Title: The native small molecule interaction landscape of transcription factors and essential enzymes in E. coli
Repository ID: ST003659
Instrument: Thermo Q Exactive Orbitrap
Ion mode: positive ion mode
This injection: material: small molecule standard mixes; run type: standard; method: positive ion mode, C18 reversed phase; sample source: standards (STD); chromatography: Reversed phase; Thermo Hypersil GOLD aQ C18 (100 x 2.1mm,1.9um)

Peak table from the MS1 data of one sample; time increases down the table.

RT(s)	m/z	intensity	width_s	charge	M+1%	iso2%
20	285.279	2.0e4	12	-	-	-
20	179.030	2.0e4	11	-	-	-
20	408.027	1.8e4	13	-	-	-
20	213.959	1.6e4	11	-	-	-
20	189.034	1.5e4	9	-	-	-
21	246.902	3.2e4	24	-	-	-
21	265.253	2.6e4	17	-	-	-
22	220.051	1.9e4	12	-	-	-
22	277.180	1.8e4	11	-	-	-
22	297.243	1.7e4	11	-	-	-
22	165.091	1.4e4	8	-	-	-
23	236.977	2.2e4	13	-	-	-
23	243.232	1.8e4	12	-	-	-
23	285.925	1.7e4	10	-	-	-
23	185.154	1.6e4	13	-	-	-
23	167.070	1.6e4	11	-	-	-
23	237.222	1.6e4	9	-	-	-
23	165.070	1.5e4	6	-	-	-
24	372.868	2.7e4	16	-	-	-
24	171.996	2.2e4	14	-	-	-
24	315.913	1.7e4	10	-	-	-
24	174.032	1.6e4	11	-	-	-
24	246.951	1.6e4	9	-	-	-
24	282.222	1.5e4	9	-	-	-
24	188.092	1.3e4	4	-	-	-
25	234.952	3.7e4	14	-	-	-
25	342.893	3.3e4	9	-	-	-
25	167.107	1.9e4	14	-	-	-
25	170.997	1.8e4	13	-	-	-
25	217.032	1.7e4	8	-	-	-
25	194.966	1.7e4	8	-	-	-
26	222.975	2.7e4	14	-	-	-
26	387.816	1.9e4	11	-	-	-
26	229.216	1.6e4	7	-	-	-
27	181.903	1.2e5	4	-	-	-
27	261.131	8.8e4	5	-	-	-
27	250.086	8.3e4	7	-	-	-
27	180.902	8.1e4	4	-	-	-
27	179.903	6.9e4	4	-	-	-
27	441.298	6.2e4	9	-	-	-
